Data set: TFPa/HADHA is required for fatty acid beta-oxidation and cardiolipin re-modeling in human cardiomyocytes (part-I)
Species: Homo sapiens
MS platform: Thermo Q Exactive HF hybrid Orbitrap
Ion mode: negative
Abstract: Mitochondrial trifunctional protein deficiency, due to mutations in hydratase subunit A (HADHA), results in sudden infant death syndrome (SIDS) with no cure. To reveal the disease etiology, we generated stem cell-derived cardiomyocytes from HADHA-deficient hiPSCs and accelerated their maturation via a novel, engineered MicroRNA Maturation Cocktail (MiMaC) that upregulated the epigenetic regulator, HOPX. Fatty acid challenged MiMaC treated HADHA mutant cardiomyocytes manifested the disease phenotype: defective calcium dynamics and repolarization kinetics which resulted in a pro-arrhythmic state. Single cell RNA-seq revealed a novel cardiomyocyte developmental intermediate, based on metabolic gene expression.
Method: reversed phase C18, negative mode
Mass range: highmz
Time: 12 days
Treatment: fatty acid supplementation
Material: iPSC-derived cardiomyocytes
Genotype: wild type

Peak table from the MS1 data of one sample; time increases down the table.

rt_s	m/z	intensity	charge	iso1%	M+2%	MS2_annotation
348	1226.041	3.2e5	1	85	-
348	1345.834	1.6e5	1	78	38
348	1263.831	3.6e6	1	74	32
348	1446.128	5.3e5	1	90	44
348	1376.048	3.1e5	1	91	37
349	1424.046	4.2e5	1	93	58
349	1538.149	1.4e5	-	-	-
350	1402.064	2.6e6	1	90	40	C78H151N2O14P2-
350	1494.086	2.9e5	1	77	-
350	1492.074	1.5e5	1	94	-
350	1252.056	3.6e6	1	83	36
350	1470.090	1.2e6	1	90	45
350	1474.060	5.7e5	1	94	49
350	1320.082	5.0e5	1	90	38
350	1547.154	3.8e5	1	50	27
350	1542.086	1.6e5	1	91	-
351	1546.155	3.7e5	-	-	-
351	1452.081	8.1e6	1	91	45
351	1302.072	5.4e6	1	87	40
351	1520.104	2.1e6	1	103	49
351	1544.101	2.6e5	1	91	-
351	1290.071	2.4e5	1	80	37
352	1278.070	1.9e5	1	70	35
352	1328.088	1.4e5	-	-	-
352	1502.095	1.7e7	-	-	-
353	1503.098	1.7e7	1	51	19
353	1524.074	7.5e5	1	95	52
353	1478.096	3.4e6	1	93	46
353	1528.109	2.3e6	1	97	50
353	1428.079	5.3e5	1	85	39
353	1397.082	2.6e5	1	77	45
354	1590.176	2.9e5	-	-	-
355	1509.174	9.4e5	1	92	58
355	1588.167	5.0e5	1	104	-
355	1500.076	3.3e5	1	95	-
355	1562.151	2.2e5	1	88	-
355	1550.090	1.4e5	1	89	56
355	1546.121	3.1e5	1	94	-
355	1535.190	2.9e5	1	98	54
355	1591.179	1.7e5	1	57	27
355	1497.112	1.4e5	-	-	-
356	1485.175	4.1e5	1	95	49
356	1353.862	1.9e5	1	76	-
357	1513.138	4.3e5	-	-	-
357	1579.240	1.6e5	1	90	52
357	1464.134	1.5e5	1	69	35
358	1512.132	4.2e5	-	-	-
358	1488.137	6.9e5	1	93	50
358	1568.187	2.7e5	1	102	37
359	1514.151	5.7e5	1	84	-
359	1537.206	1.9e5	1	67	-
359	1631.271	1.6e5	1	98	60
360	1608.218	4.0e5	1	86	52
360	1516.162	2.4e5	1	40	-
360	1594.206	2.0e5	1	91	39
360	1605.233	2.8e5	1	103	59
360	1540.167	2.3e5	-	-	-
360	1522.121	2.3e5	1	97	51
360	1548.133	1.4e5	1	72	42
361	1590.147	3.7e5	1	98	55
361	1657.285	3.4e5	1	103	58
361	1643.265	1.9e5	1	99	49
361	1579.217	1.8e5	1	105	57
362	1564.131	3.8e5	-	-	-
363	1634.231	1.9e6	1	102	57
363	1582.179	1.8e6	1	99	53
363	1556.163	1.5e6	1	94	49
363	1620.216	1.0e6	1	99	53
363	1565.135	3.8e5	1	54	-
363	1538.128	1.9e5	1	103	-
363	1319.098	1.9e5	1	86	37
363	1345.113	1.8e5	1	88	39
363	1664.180	1.6e5	1	105	-
363	1716.236	1.5e5	1	90	65
364	1660.247	1.6e5	1	107	59
364	1611.196	1.4e5	-	-	-
364	1541.171	1.9e5	-	-	-
364	1702.219	1.9e5	1	95	-
365	1506.149	1.3e6	1	91	43
365	1488.100	2.5e5	1	96	-
366	1588.150	2.1e5	1	100	-
366	1440.093	4.0e5	1	34	-
367	1438.087	1.0e6	1	88	-	C78H155N2O16P2-
367	1460.068	4.2e5	1	91	44
367	1532.160	3.5e5	1	94	48
367	1496.102	1.9e5	1	74	-
367	1472.107	4.6e5	1	91	46
367	1284.083	2.1e5	1	86	37
367	1494.087	2.1e5	1	89	-
368	1486.083	2.5e5	1	92	-
368	1464.102	6.9e5	1	88	42
369	1522.111	3.4e5	1	46	-
369	1558.180	1.8e5	1	101	54
369	1566.181	1.8e5	-	-	-
370	1490.117	4.9e6	1	92	45
370	1498.122	2.8e6	1	95	47
370	1310.098	1.9e6	1	86	37
370	1512.098	1.0e6	1	92	53
370	1318.103	7.1e5	1	91	44
370	1520.102	6.3e5	1	93	-
